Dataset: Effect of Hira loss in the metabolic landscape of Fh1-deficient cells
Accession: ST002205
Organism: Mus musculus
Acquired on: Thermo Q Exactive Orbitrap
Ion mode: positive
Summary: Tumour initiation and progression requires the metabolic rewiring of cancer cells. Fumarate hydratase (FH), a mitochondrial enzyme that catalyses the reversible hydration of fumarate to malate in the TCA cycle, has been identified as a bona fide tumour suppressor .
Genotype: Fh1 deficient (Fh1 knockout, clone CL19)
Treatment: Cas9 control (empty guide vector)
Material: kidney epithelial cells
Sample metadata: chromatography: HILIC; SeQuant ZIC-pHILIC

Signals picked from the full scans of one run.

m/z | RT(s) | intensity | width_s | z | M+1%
380.857 | 805 | 2.0e5 | 13 | - | -
779.789 | 807 | 3.7e5 | 8 | - | -
188.958 | 807 | 2.7e5 | 16 | - | -
831.278 | 807 | 2.0e5 | 9 | - | -
290.072 | 807 | 1.9e5 | 11 | - | -
130.050 | 808 | 1.4e6 | 76 | - | -
714.641 | 808 | 1.1e6 | 26 | - | -
149.071 | 808 | 4.3e5 | 34 | - | -
170.081 | 808 | 2.6e5 | 9 | - | -
202.647 | 808 | 2.0e5 | 7 | - | -
779.973 | 808 | 1.9e5 | 7 | - | -
659.670 | 809 | 3.3e5 | 7 | - | -
715.056 | 809 | 2.5e5 | 9 | - | -
360.047 | 809 | 2.3e5 | 8 | - | -
294.133 | 809 | 2.3e5 | 8 | - | -
714.724 | 810 | 1.2e6 | 6 | - | -
212.071 | 810 | 1.9e5 | 15 | - | -
714.558 | 811 | 7.4e5 | 8 | - | -
779.606 | 811 | 5.5e5 | 6 | - | -
484.975 | 811 | 2.4e5 | 25 | - | -
277.199 | 811 | 2.3e5 | 18 | - | -
444.031 | 811 | 2.2e5 | 16 | - | -
306.075 | 812 | 2.0e5 | 25 | - | -
213.639 | 812 | 1.9e5 | 6 | - | -
255.097 | 814 | 1.6e6 | 15 | 1 | 15
706.367 | 814 | 5.1e5 | 12 | - | -
98.983 | 814 | 4.7e5 | 5 | - | -
502.001 | 814 | 4.6e5 | 29 | - | -
224.092 | 814 | 2.0e5 | 30 | - | -
664.115 | 814 | 2.0e5 | 6 | - | -
240.142 | 814 | 1.9e5 | 29 | - | -
123.055 | 815 | 1.4e6 | 153 | - | -
243.158 | 815 | 1.0e6 | 13 | 2 | 25
713.472 | 815 | 2.2e5 | 6 | - | -
239.149 | 815 | 2.1e5 | 15 | - | -
706.080 | 816 | 8.4e5 | 8 | - | -
98.984 | 816 | 6.2e5 | 29 | - | -
618.448 | 817 | 3.7e5 | 9 | - | -
823.760 | 817 | 2.8e5 | 13 | - | -
112.076 | 817 | 2.2e5 | 19 | - | -
212.072 | 817 | 2.1e5 | 29 | - | -
617.822 | 818 | 1.2e6 | 50 | - | -
84.044 | 818 | 2.2e5 | 14 | - | -
102.128 | 819 | 1.7e6 | 50 | - | -
714.474 | 819 | 5.6e5 | 7 | 3 | 184
714.390 | 819 | 4.1e5 | 27 | - | -
779.334 | 819 | 4.0e5 | 14 | - | -
831.277 | 821 | 4.2e5 | 21 | - | -
659.668 | 822 | 2.3e5 | 11 | - | -
779.881 | 823 | 3.3e5 | 8 | - | -
130.159 | 823 | 2.2e5 | 36 | - | -
767.101 | 824 | 1.9e5 | 7 | - | -
212.063 | 826 | 2.0e5 | 9 | - | -
714.891 | 828 | 4.7e5 | 14 | - | -
428.275 | 828 | 4.2e5 | 74 | - | -
232.117 | 828 | 3.1e5 | 103 | - | -
394.188 | 828 | 2.2e5 | 19 | - | -
618.323 | 829 | 7.0e5 | 5 | - | -
830.861 | 829 | 3.3e5 | 14 | - | -
706.367 | 830 | 5.8e5 | 46 | - | -
823.926 | 830 | 2.7e5 | 12 | - | -
170.117 | 830 | 2.2e5 | 19 | - | -
285.182 | 830 | 1.9e5 | 12 | - | -
144.102 | 831 | 8.2e5 | 13 | - | -
372.215 | 832 | 3.1e5 | 13 | - | -
190.117 | 832 | 2.1e5 | 26 | - | -
438.179 | 832 | 2.0e5 | 8 | - | -
705.937 | 833 | 7.3e5 | 27 | - | -
617.695 | 833 | 4.4e5 | 25 | - | -
464.081 | 833 | 4.3e5 | 8 | - | -
823.592 | 833 | 3.1e5 | 12 | - | -
486.280 | 833 | 2.8e5 | 27 | - | -
617.947 | 835 | 1.7e6 | 33 | - | -
635.188 | 835 | 1.1e6 | 7 | 1 | 27
446.083 | 835 | 4.7e5 | 7 | - | -
831.446 | 835 | 2.2e5 | 7 | - | -
323.174 | 836 | 2.6e5 | 41 | - | -
229.118 | 836 | 1.9e5 | 22 | - | -
114.091 | 837 | 1.6e6 | 58 | - | -
120.065 | 837 | 1.2e6 | 50 | - | -
118.086 | 837 | 1.1e6 | 177 | - | -
92.071 | 837 | 6.1e5 | 220 | - | -
72.081 | 837 | 4.8e5 | 84 | - | -
246.133 | 837 | 3.1e5 | 50 | - | -
133.097 | 838 | 3.2e5 | 14 | - | -
823.258 | 838 | 2.1e5 | 11 | 2 | 126
618.448 | 839 | 4.3e5 | 34 | - | -
258.153 | 839 | 2.2e5 | 20 | - | -
779.698 | 840 | 3.3e5 | 6 | - | -
830.774 | 840 | 1.9e5 | 16 | - | -
618.072 | 842 | 1.3e6 | 37 | - | -
659.900 | 842 | 2.5e5 | 8 | - | -
284.196 | 842 | 2.0e5 | 13 | - | -
98.983 | 843 | 6.7e5 | 76 | - | -
250.038 | 843 | 2.8e5 | 11 | - | -
86.096 | 843 | 2.4e5 | 32 | - | -
202.108 | 843 | 2.0e5 | 18 | - | -
90.091 | 844 | 2.1e6 | 148 | - | -
74.060 | 844 | 9.8e5 | 98 | - | -
706.511 | 844 | 6.1e5 | 13 | - | -
91.054 | 844 | 3.3e5 | 43 | - | -
138.066 | 844 | 3.0e5 | 6 | - | -
620.198 | 844 | 2.7e5 | 12 | - | -
120.081 | 844 | 2.3e5 | 8 | - | -
831.360 | 844 | 2.1e5 | 15 | - | -
212.013 | 844 | 1.9e5 | 30 | - | -
154.086 | 845 | 1.9e5 | 41 | - | -
706.224 | 846 | 8.4e5 | 34 | - | -
779.516 | 846 | 5.0e5 | 15 | - | -
212.072 | 846 | 3.2e5 | 32 | - | -
173.092 | 846 | 2.4e5 | 15 | - | -
659.824 | 846 | 2.4e5 | 14 | - | -
414.259 | 847 | 4.4e5 | 85 | - | -
384.221 | 847 | 4.3e5 | 185 | - | -
405.009 | 847 | 3.7e5 | 8 | - | -
603.022 | 847 | 2.4e5 | 8 | - | -
767.255 | 847 | 2.2e5 | 11 | - | -
216.632 | 849 | 1.4e6 | 13 | 2 | 25
598.067 | 849 | 9.8e5 | 9 | 1 | 18
212.081 | 849 | 9.0e5 | 58 | - | -
275.258 | 849 | 2.8e5 | 20 | - | -
406.188 | 849 | 2.7e5 | 9 | - | -
432.256 | 849 | 2.5e5 | 9 | - | -
227.139 | 849 | 2.1e5 | 21 | - | -
212.069 | 849 | 1.9e5 | 8 | - | -
207.065 | 849 | 1.9e5 | 11 | - | -
831.026 | 850 | 4.8e5 | 7 | - | -
391.284 | 850 | 3.8e5 | 143 | - | -
422.036 | 850 | 2.7e5 | 9 | - | -
714.557 | 851 | 5.5e5 | 11 | - | -
100.039 | 851 | 1.9e5 | 16 | - | -
705.794 | 852 | 3.7e5 | 25 | - | -
779.425 | 852 | 3.1e5 | 8 | - | -
236.112 | 852 | 1.9e5 | 60 | - | -
123.594 | 853 | 1.2e6 | 5 | - | -
158.081 | 853 | 5.5e5 | 297 | - | -
177.054 | 853 | 3.8e5 | 90 | - | -
172.097 | 853 | 3.7e5 | 53 | - | -
132.065 | 853 | 2.0e5 | 23 | - | -
823.760 | 854 | 3.5e5 | 16 | - | -
127.086 | 854 | 3.1e5 | 70 | - | -
122.081 | 854 | 3.1e5 | 37 | - | -
142.050 | 854 | 2.6e5 | 16 | - | -
224.185 | 854 | 2.6e5 | 46 | - | -
618.198 | 856 | 1.0e6 | 51 | - | -
578.273 | 857 | 2.1e5 | 27 | - | -
161.092 | 858 | 3.2e5 | 69 | - | -
126.091 | 858 | 2.2e5 | 7 | - | -
830.944 | 859 | 3.2e5 | 25 | - | -
120.102 | 859 | 2.0e5 | 26 | - | -
262.907 | 859 | 1.9e5 | 26 | - | -
276.195 | 860 | 1.1e6 | 309 | - | -
618.573 | 860 | 2.4e5 | 11 | - | -
188.958 | 860 | 2.3e5 | 40 | - | -
779.606 | 861 | 2.5e5 | 15 | - | -
708.510 | 864 | 2.1e5 | 11 | - | -
714.474 | 865 | 2.0e5 | 20 | - | -
831.109 | 866 | 2.6e5 | 8 | - | -
823.927 | 866 | 2.6e5 | 9 | - | -
202.180 | 867 | 2.4e5 | 49 | - | -
705.793 | 867 | 2.4e5 | 8 | - | -
222.170 | 869 | 2.2e5 | 13 | - | -
212.122 | 870 | 2.2e5 | 8 | - | -
455.080 | 871 | 3.7e5 | 9 | - | -
205.086 | 871 | 1.9e5 | 7 | - | -
251.000 | 872 | 1.7e6 | 336 | - | -
183.101 | 873 | 2.1e5 | 23 | - | -
212.065 | 873 | 1.9e5 | 16 | - | -
157.170 | 874 | 1.0e6 | 249 | - | -
706.367 | 876 | 5.3e5 | 16 | - | -
831.194 | 876 | 3.6e5 | 15 | - | -
830.943 | 876 | 2.3e5 | 7 | - | -
98.983 | 879 | 5.5e5 | 6 | - | -
395.160 | 879 | 4.4e5 | 20 | - | -
212.112 | 879 | 4.4e5 | 9 | - | -
212.059 | 879 | 3.0e5 | 34 | - | -
315.158 | 880 | 2.1e6 | 110 | 1 | 15
212.081 | 880 | 1.1e6 | 30 | - | -
169.094 | 880 | 4.1e5 | 14 | - | -
618.698 | 880 | 1.9e5 | 6 | - | -
84.081 | 881 | 7.0e5 | 19 | - | -
129.102 | 881 | 6.5e5 | 13 | - | -
399.144 | 881 | 6.3e5 | 20 | - | -
213.094 | 883 | 1.5e6 | 32 | - | -
617.821 | 883 | 9.7e5 | 9 | - | -
823.425 | 883 | 3.3e5 | 7 | - | -
380.173 | 883 | 3.1e5 | 33 | - | -
823.591 | 883 | 2.5e5 | 9 | - | -
151.050 | 883 | 2.2e5 | 14 | - | -
300.194 | 884 | 9.7e5 | 15 | - | -
323.174 | 884 | 4.2e5 | 124 | - | -
148.110 | 884 | 2.9e5 | 8 | - | -
709.932 | 884 | 2.2e5 | 8 | - | -
446.167 | 884 | 2.0e5 | 9 | - | -
617.696 | 885 | 2.9e5 | 9 | - | -
300.645 | 885 | 2.9e5 | 40 | - | -
360.914 | 885 | 2.6e5 | 14 | - | -
212.114 | 886 | 4.7e5 | 28 | - | -
831.026 | 886 | 4.2e5 | 27 | - | -
149.117 | 886 | 3.2e5 | 35 | - | -
706.509 | 886 | 2.8e5 | 8 | - | -
74.097 | 887 | 1.8e6 | 49 | - | -
382.200 | 887 | 7.3e5 | 111 | - | -
377.941 | 887 | 4.1e5 | 13 | - | -
261.159 | 887 | 2.4e5 | 9 | - | -
212.176 | 887 | 2.3e5 | 33 | - | -
706.080 | 888 | 6.6e5 | 9 | - | -
291.640 | 890 | 2.5e5 | 35 | - | -
265.166 | 890 | 1.9e5 | 9 | - | -
243.137 | 891 | 3.1e5 | 23 | - | -
831.111 | 892 | 5.2e5 | 6 | - | -
823.759 | 892 | 2.5e5 | 18 | - | -
139.015 | 893 | 2.5e5 | 18 | - | -
88.076 | 894 | 2.1e6 | 23 | - | -
120.065 | 894 | 9.9e5 | 119 | - | -
74.060 | 894 | 8.7e5 | 114 | - | -
128.071 | 894 | 6.0e5 | 94 | - | -
98.983 | 894 | 5.1e5 | 6 | - | -
140.011 | 894 | 3.7e5 | 118 | - | -
100.076 | 894 | 3.5e5 | 39 | - | -
102.091 | 894 | 3.4e5 | 87 | - | -
102.055 | 894 | 3.0e5 | 18 | - | -
137.115 | 894 | 2.7e5 | 36 | - | -
706.223 | 897 | 7.0e5 | 5 | - | -
706.367 | 897 | 4.2e5 | 11 | - | -
714.724 | 897 | 3.4e5 | 26 | - | -
156.102 | 897 | 1.9e5 | 15 | - | -
394.189 | 898 | 2.0e5 | 12 | - | -
186.113 | 899 | 1.9e5 | 15 | - | -
175.109 | 900 | 4.9e5 | 18 | - | -
370.233 | 900 | 2.8e5 | 7 | - | -
831.278 | 900 | 2.8e5 | 9 | - | -
167.107 | 900 | 2.3e5 | 6 | - | -
198.124 | 901 | 3.3e5 | 166 | - | -
197.101 | 901 | 3.2e5 | 12 | - | -
247.226 | 901 | 2.1e5 | 32 | - | -
176.116 | 902 | 2.1e6 | 15 | - | -
158.092 | 902 | 8.3e5 | 14 | - | -
597.293 | 902 | 3.0e5 | 11 | - | -
70.065 | 902 | 2.8e5 | 14 | - | -
368.195 | 902 | 2.7e5 | 9 | - | -
537.165 | 902 | 2.1e5 | 23 | - | -
710.219 | 904 | 2.4e5 | 9 | - | -
244.190 | 904 | 2.1e5 | 11 | - | -
157.108 | 904 | 1.9e5 | 15 | - | -
130.097 | 905 | 7.1e5 | 18 | - | -
116.071 | 905 | 6.5e5 | 25 | - | -
432.280 | 905 | 3.0e5 | 6 | - | -
177.112 | 905 | 2.1e5 | 22 | - | -
610.183 | 905 | 2.0e5 | 26 | - | -
212.112 | 906 | 6.6e5 | 36 | - | -
158.154 | 906 | 4.9e5 | 64 | - | -
175.132 | 906 | 3.1e5 | 9 | - | -
360.047 | 906 | 3.0e5 | 26 | - | -
167.081 | 906 | 2.7e5 | 11 | - | -
221.138 | 906 | 2.6e5 | 16 | - | -
223.096 | 906 | 2.4e5 | 9 | - | -
177.119 | 906 | 2.0e5 | 11 | - | -
252.163 | 907 | 1.1e6 | 13 | 2 | 37
89.071 | 907 | 4.2e5 | 69 | - | -
714.640 | 907 | 3.6e5 | 6 | - | -
114.055 | 907 | 2.2e5 | 7 | - | -
299.162 | 907 | 2.0e5 | 6 | - | -
261.242 | 908 | 1.9e5 | 8 | - | -
372.065 | 909 | 4.6e5 | 151 | - | -
291.640 | 909 | 3.3e5 | 7 | - | -
189.134 | 911 | 1.8e6 | 13 | 1 | 4
109.076 | 911 | 3.8e5 | 9 | - | -
88.076 | 912 | 1.9e6 | 8 | - | -
706.512 | 912 | 2.9e5 | 11 | - | -
831.108 | 912 | 2.8e5 | 6 | - | -
710.076 | 912 | 2.7e5 | 8 | - | -
400.222 | 912 | 2.1e5 | 11 | - | -
188.092 | 912 | 2.1e5 | 7 | - | -
127.098 | 914 | 4.3e5 | 28 | - | -
142.050 | 914 | 2.2e5 | 12 | - | -
151.032 | 914 | 1.9e5 | 23 | - | -
705.938 | 916 | 2.9e5 | 22 | - | -
714.723 | 916 | 2.5e5 | 19 | - | -
152.128 | 916 | 1.9e5 | 14 | - | -
618.324 | 918 | 3.0e5 | 22 | - | -
212.087 | 919 | 1.8e6 | 49 | - | -
519.178 | 919 | 2.4e5 | 28 | - | -
88.076 | 920 | 1.8e6 | 6 | - | -
618.197 | 920 | 4.9e5 | 7 | - | -
241.154 | 921 | 1.0e6 | 324 | - | -
617.821 | 921 | 6.1e5 | 16 | - | -
706.082 | 921 | 4.5e5 | 6 | - | -
831.110 | 921 | 2.1e5 | 8 | - | -
123.040 | 922 | 3.5e5 | 97 | - | -
706.367 | 922 | 3.1e5 | 20 | - | -
710.220 | 922 | 2.3e5 | 8 | - | -
190.050 | 922 | 2.2e5 | 46 | - | -
710.077 | 925 | 2.9e5 | 11 | - | -
358.050 | 925 | 2.9e5 | 90 | - | -
198.185 | 925 | 2.0e5 | 7 | - | -
164.067 | 927 | 2.8e5 | 20 | - | -
212.075 | 928 | 3.1e5 | 72 | - | -
309.094 | 929 | 3.0e5 | 13 | - | -
88.076 | 933 | 2.2e6 | 12 | - | -
706.080 | 933 | 3.4e5 | 13 | - | -
709.788 | 933 | 2.2e5 | 14 | - | -
284.196 | 933 | 1.9e5 | 27 | - | -
84.044 | 933 | 1.9e5 | 5 | - | -
185.092 | 934 | 3.5e5 | 118 | - | -
152.128 | 935 | 2.0e5 | 41 | - | -
288.225 | 938 | 3.5e5 | 106 | - | -
617.695 | 939 | 2.2e5 | 8 | - | -
88.076 | 940 | 2.0e6 | 7 | - | -
212.059 | 940 | 3.2e5 | 13 | - | -
709.932 | 940 | 2.5e5 | 23 | - | -
212.125 | 940 | 2.1e5 | 20 | - | -
149.023 | 941 | 8.5e5 | 327 | - | -
98.983 | 941 | 6.9e5 | 83 | - | -
578.273 | 941 | 2.2e5 | 33 | - | -
212.115 | 942 | 3.2e5 | 68 | - | -
142.050 | 942 | 2.2e5 | 50 | - | -
354.035 | 942 | 1.9e5 | 39 | - | -
262.907 | 943 | 2.8e5 | 25 | - | -
202.180 | 945 | 2.7e5 | 15 | - | -
831.028 | 945 | 2.3e5 | 11 | - | -
88.076 | 949 | 2.0e6 | 11 | 1 | 6
213.094 | 949 | 1.1e6 | 5 | - | -
72.081 | 949 | 7.1e5 | 45 | - | -
142.097 | 949 | 2.0e5 | 15 | - | -
320.243 | 949 | 1.9e5 | 5 | - | -
146.165 | 950 | 2.2e6 | 19 | - | -
102.128 | 950 | 1.5e6 | 103 | - | -
126.103 | 950 | 3.1e5 | 141 | - | -
710.218 | 952 | 2.2e5 | 12 | - | -
831.195 | 953 | 2.4e5 | 8 | - | -
212.063 | 953 | 2.0e5 | 12 | - | -
823.760 | 953 | 2.0e5 | 5 | - | -
174.992 | 954 | 3.8e5 | 205 | - | -
180.087 | 954 | 2.3e5 | 58 | - | -
124.087 | 955 | 2.3e6 | 8 | - | -
88.076 | 955 | 2.3e6 | 19 | - | -
74.097 | 955 | 1.8e6 | 61 | - | -
102.128 | 955 | 1.6e6 | 19 | - | -
114.091 | 955 | 1.6e6 | 123 | - | -
139.018 | 955 | 2.7e5 | 87 | - | -
183.102 | 956 | 2.0e5 | 13 | - | -
234.133 | 959 | 2.6e5 | 23 | - | -
332.005 | 961 | 6.5e5 | 322 | - | -
374.062 | 961 | 4.6e5 | 152 | - | -
220.182 | 961 | 2.3e5 | 77 | - | -
705.937 | 961 | 1.9e5 | 16 | - | -
257.932 | 962 | 1.1e6 | 13 | - | -
706.223 | 962 | 3.3e5 | 5 | - | -
706.367 | 962 | 2.8e5 | 11 | - | -
710.076 | 963 | 2.6e5 | 22 | - | -
98.983 | 965 | 5.0e5 | 11 | - | -
618.073 | 967 | 5.4e5 | 5 | - | -
253.179 | 967 | 3.0e5 | 95 | - | -
202.180 | 967 | 2.8e5 | 51 | - | -
300.645 | 967 | 2.4e5 | 22 | - | -
380.173 | 967 | 2.1e5 | 22 | - | -
169.097 | 969 | 2.4e5 | 102 | - | -
212.130 | 969 | 2.4e5 | 19 | - | -
831.027 | 969 | 2.1e5 | 18 | - | -
621.443 | 969 | 2.0e5 | 8 | - | -
354.925 | 970 | 3.8e5 | 12 | - | -
337.898 | 972 | 1.3e6 | 12 | - | -
342.854 | 972 | 2.3e5 | 9 | - | -
618.198 | 973 | 2.6e5 | 25 | - | -
364.836 | 973 | 2.3e5 | 8 | - | -
88.076 | 974 | 1.9e6 | 15 | - | -
102.128 | 974 | 1.4e6 | 21 | - | -
90.091 | 974 | 1.4e6 | 8 | - | -
111.117 | 974 | 9.1e5 | 319 | - | -
279.159 | 974 | 8.5e5 | 324 | - | -
346.031 | 974 | 7.6e5 | 264 | - | -
98.983 | 974 | 4.8e5 | 6 | - | -
348.028 | 974 | 3.0e5 | 52 | - | -
709.789 | 974 | 2.9e5 | 14 | - | -
210.170 | 974 | 2.2e5 | 13 | - | -
100.039 | 974 | 2.0e5 | 14 | - | -
714.723 | 975 | 2.2e5 | 9 | - | -
247.226 | 975 | 2.0e5 | 20 | - | -
136.112 | 976 | 2.2e6 | 157 | - | -
388.253 | 976 | 2.6e5 | 66 | - | -
285.183 | 976 | 2.1e5 | 11 | - | -
199.108 | 976 | 2.0e5 | 6 | - | -
158.096 | 976 | 1.9e5 | 15 | - | -
252.003 | 976 | 1.9e5 | 40 | - | -
300.194 | 979 | 8.3e5 | 24 | - | -
216.066 | 979 | 4.2e5 | 39 | - | -
212.071 | 979 | 2.3e5 | 39 | - | -
236.112 | 979 | 2.3e5 | 47 | - | -
235.154 | 982 | 3.1e5 | 38 | - | -
271.143 | 982 | 2.7e5 | 41 | - | -
710.073 | 982 | 2.0e5 | 6 | - | -
445.665 | 985 | 2.1e5 | 11 | - | -
218.186 | 987 | 5.2e5 | 27 | - | -
111.055 | 987 | 4.9e5 | 231 | - | -
200.173 | 987 | 4.5e5 | 103 | - | -
139.050 | 987 | 3.2e5 | 6 | - | -
193.095 | 987 | 2.6e5 | 29 | - | -
74.097 | 988 | 1.5e6 | 9 | - | -
252.997 | 988 | 1.1e6 | 326 | - | -
